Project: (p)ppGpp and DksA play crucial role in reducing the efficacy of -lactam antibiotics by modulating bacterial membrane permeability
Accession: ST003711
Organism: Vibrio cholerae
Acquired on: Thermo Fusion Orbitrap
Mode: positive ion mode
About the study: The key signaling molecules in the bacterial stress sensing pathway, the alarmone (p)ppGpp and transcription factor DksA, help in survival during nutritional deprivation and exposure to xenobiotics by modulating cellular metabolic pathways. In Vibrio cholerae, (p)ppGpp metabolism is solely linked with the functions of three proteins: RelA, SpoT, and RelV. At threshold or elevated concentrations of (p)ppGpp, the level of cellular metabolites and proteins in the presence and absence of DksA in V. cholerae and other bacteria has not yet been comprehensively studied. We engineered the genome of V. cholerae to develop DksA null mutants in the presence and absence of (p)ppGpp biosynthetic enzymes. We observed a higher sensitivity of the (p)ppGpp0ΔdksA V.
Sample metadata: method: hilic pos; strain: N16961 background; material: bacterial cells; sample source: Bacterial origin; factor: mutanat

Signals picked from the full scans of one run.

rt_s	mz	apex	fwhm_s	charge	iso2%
165	244.2635	5.8e4	16	1	-
165	326.1477	5.0e4	9	-	-
165	434.1283	4.5e4	11	1	-
165	267.1339	1.4e4	11	-	-
165	596.0894	1.0e4	9	-	-
165	392.6521	9.8e3	21	-	-
165	287.7801	8.7e3	21	-	-
165	314.1206	7.9e3	21	-	-
165	72.0809	7.2e3	106	-	-
165	274.2015	5.4e3	9	-	-
167	199.1441	1.4e4	7	-	-
167	364.1035	1.1e4	11	-	-
167	137.1074	1.1e4	16	-	-
169	543.2046	4.1e4	11	1	-
169	312.3262	3.9e4	12	1	-
169	573.8171	1.6e4	12	-	-
169	329.0050	7.5e3	25	-	-
169	639.1657	7.4e3	7	-	-
170	425.9521	1.1e5	11	1	49
170	318.2024	7.9e4	12	1	-
170	409.9782	5.3e4	9	-	-
170	611.1461	5.1e4	7	-	-
170	568.2348	5.1e4	7	-	-
170	499.8847	4.4e4	11	-	-
170	739.0083	3.7e4	7	-	-
170	483.9108	2.7e4	11	-	-
170	418.2183	2.3e4	9	-	-
170	411.9756	2.1e4	9	-	-
170	559.8404	1.9e4	11	-	-
170	503.8795	1.4e4	11	-	-
170	526.9038	1.0e4	7	-	-
170	651.7444	9.0e3	7	-	-
172	168.0655	5.7e4	9	-	-
172	144.0656	5.3e4	9	-	-
172	501.8821	4.2e4	11	-	-
172	566.1497	3.3e4	9	-	-
172	162.0584	3.2e4	9	-	-
172	320.1453	2.8e4	11	-	-
172	290.2841	2.5e4	11	-	-
172	485.9081	2.3e4	12	-	-
172	575.8145	2.2e4	11	-	-
172	452.9711	1.7e4	9	-	-
172	349.1969	1.7e4	11	-	-
172	528.1938	1.6e4	7	-	-
172	126.0550	1.3e4	7	-	-
172	557.8433	1.3e4	11	-	-
172	379.1976	1.3e4	16	-	-
172	335.1579	1.2e4	9	-	-
172	467.9370	7.6e3	7	-	-
172	310.3104	6.0e3	14	-	-
174	328.2230	6.7e4	18	1	-
174	412.3210	1.6e4	7	-	-
174	373.2446	1.5e4	25	-	-
174	318.1911	1.5e4	25	-	-
174	356.1581	1.3e4	11	-	-
174	796.7844	1.1e4	11	-	-
174	775.8550	9.1e3	11	-	-
174	707.7059	9.0e3	7	-	-
174	366.1790	8.9e3	12	-	-
176	364.1364	7.1e4	7	-	-
176	166.0724	6.1e4	26	-	-
176	392.2180	4.7e4	11	1	-
176	205.0473	4.5e4	9	-	-
176	189.0734	3.6e4	23	-	-
176	284.3313	3.5e4	7	-	-
176	253.0932	2.9e4	30	-	-
176	155.0540	2.8e4	7	-	-
176	275.0750	2.7e4	9	-	-
176	433.2658	1.6e4	5	-	-
176	213.8473	1.0e4	23	-	-
176	817.7137	9.3e3	11	-	-
176	798.7816	8.6e3	11	-	-
176	289.7772	8.1e3	21	-	-
176	819.7106	8.0e3	11	-	-
176	815.7164	7.7e3	9	-	-
176	800.7787	5.5e3	11	-	-
177	304.1867	1.0e5	9	1	-
177	389.2395	4.9e4	9	-	-
177	316.3092	4.2e4	11	2	-
177	231.1704	2.5e4	7	-	-
177	296.0298	1.9e4	5	-	-
177	248.0891	1.5e4	11	-	-
177	126.0663	9.5e3	11	-	-
179	302.3054	1.0e5	12	1	-
179	364.1867	6.1e4	7	-	-
179	334.1973	5.5e4	7	-	-
179	399.2603	5.5e4	9	-	-
179	211.1077	2.5e4	7	-	-
179	342.1427	2.3e4	9	-	-
179	444.2818	2.1e4	7	-	-
179	215.1390	1.3e4	11	-	-
179	276.2682	1.3e4	7	-	-
179	631.6109	1.2e4	7	-	-
179	141.1638	7.6e3	101	-	-
181	328.1269	9.0e4	7	-	-
181	331.1976	8.3e4	7	-	-
181	274.1761	7.2e4	9	-	-
181	460.2767	7.0e4	7	-	-
181	320.1816	7.0e4	5	-	-
181	446.2609	5.7e4	9	-	-
181	383.1692	5.2e4	7	-	-
181	302.1497	5.1e4	7	-	-
181	150.1125	4.6e4	7	-	-
181	416.2505	4.2e4	9	-	-
181	284.1008	4.2e4	7	-	-
181	294.1448	4.2e4	9	-	-
181	254.9668	3.9e4	16	-	-
181	314.1114	3.7e4	12	-	-
181	316.1755	3.7e4	5	-	-
181	375.2239	3.6e4	7	-	-
181	456.2818	3.4e4	7	-	-
181	443.2864	3.2e4	7	-	-
181	430.2662	3.2e4	7	-	-
181	429.2708	3.1e4	9	-	-
181	397.1848	2.8e4	11	-	-
181	486.2923	2.7e4	9	-	-
181	304.2482	2.7e4	30	-	-
181	312.1319	2.6e4	7	-	-
181	439.2916	2.6e4	7	-	-
181	457.2478	2.5e4	9	-	-
181	490.2649	2.5e4	32	-	-
181	385.2446	2.3e4	7	-	-
181	201.1233	2.3e4	7	-	-
181	350.1711	2.1e4	7	-	-
181	368.2293	2.0e4	7	-	-
181	346.2225	1.9e4	11	-	-
181	234.1336	1.8e4	7	-	-
181	415.2550	1.8e4	11	-	-
181	270.0736	1.7e4	7	-	-
181	490.2870	1.6e4	7	-	-
181	516.3028	1.6e4	7	-	-
181	132.1020	1.4e4	21	-	-
181	500.3079	1.4e4	7	-	-
181	151.0098	1.3e4	19	-	-
181	280.1292	1.1e4	12	-	-
181	129.0659	7.0e3	11	-	-
183	361.2082	9.7e4	7	-	-
183	307.0649	8.6e4	7	-	-
183	189.1234	8.3e4	7	-	-
183	330.2024	6.5e4	7	-	-
183	425.2759	5.8e4	11	1	-
183	347.1926	4.5e4	7	-	-
183	306.1660	4.4e4	7	-	-
183	317.1821	4.3e4	7	-	-
183	316.1868	4.0e4	9	-	-
183	459.2814	3.8e4	9	-	-
183	113.0477	3.2e4	18	-	-
183	143.1179	3.0e4	25	-	-
183	338.1478	2.7e4	7	-	-
183	205.1183	2.7e4	7	-	-
183	391.2187	2.2e4	7	-	-
183	432.2456	2.1e4	7	-	-
183	171.1128	1.5e4	11	-	-
183	377.2032	1.4e4	9	-	-
183	473.2970	1.4e4	16	-	-
183	530.3185	1.4e4	11	-	-
183	459.0149	1.3e4	28	-	-
183	401.2396	1.1e4	7	-	-
183	120.0808	6.5e3	14	-	-
185	298.1163	7.5e4	11	-	-
185	339.1412	7.3e4	18	1	-
185	345.0208	7.0e4	7	-	-
185	394.1973	6.2e4	9	-	-
185	242.2842	5.5e4	12	1	-
185	318.2792	4.3e4	7	-	-
185	402.2347	3.9e4	9	-	-
185	361.1395	3.9e4	7	-	-
185	575.3189	2.4e4	7	-	-
185	357.3264	2.3e4	7	-	-
185	434.9273	2.2e4	7	-	-
185	408.2130	2.0e4	9	-	-
185	130.0499	1.7e4	7	-	-
185	421.0590	1.5e4	16	-	-
185	663.4538	1.3e4	28	1	-
185	432.1533	9.3e3	7	-	-
185	165.1135	8.5e3	19	-	-
185	556.2753	8.2e3	23	-	-
185	436.2543	8.1e3	120	-	-
185	526.2551	8.0e3	14	-	-
185	151.0965	6.8e3	84	-	-
185	173.0260	6.1e3	18	-	-
186	227.0429	7.8e4	7	-	-
186	171.0279	7.1e4	21	-	-
186	189.0870	7.1e4	7	-	-
186	334.1761	7.0e4	11	1	-
186	320.2949	5.7e4	9	-	-
186	259.1037	4.2e4	18	-	-
186	303.1663	4.2e4	9	-	-
186	224.0909	3.8e4	18	-	-
186	680.4802	2.7e4	144	-	-
186	336.0713	2.6e4	12	-	-
186	167.0815	2.4e4	7	-	-
186	95.0241	1.8e4	30	-	-
186	194.0672	6.5e3	28	-	-
188	358.2278	1.1e5	7	-	-
188	200.2373	1.1e5	5	-	-
188	377.1456	1.0e5	19	1	-
188	484.2542	4.7e4	161	-	-
188	214.2529	4.6e4	9	-	-
188	360.2129	4.2e4	11	-	-
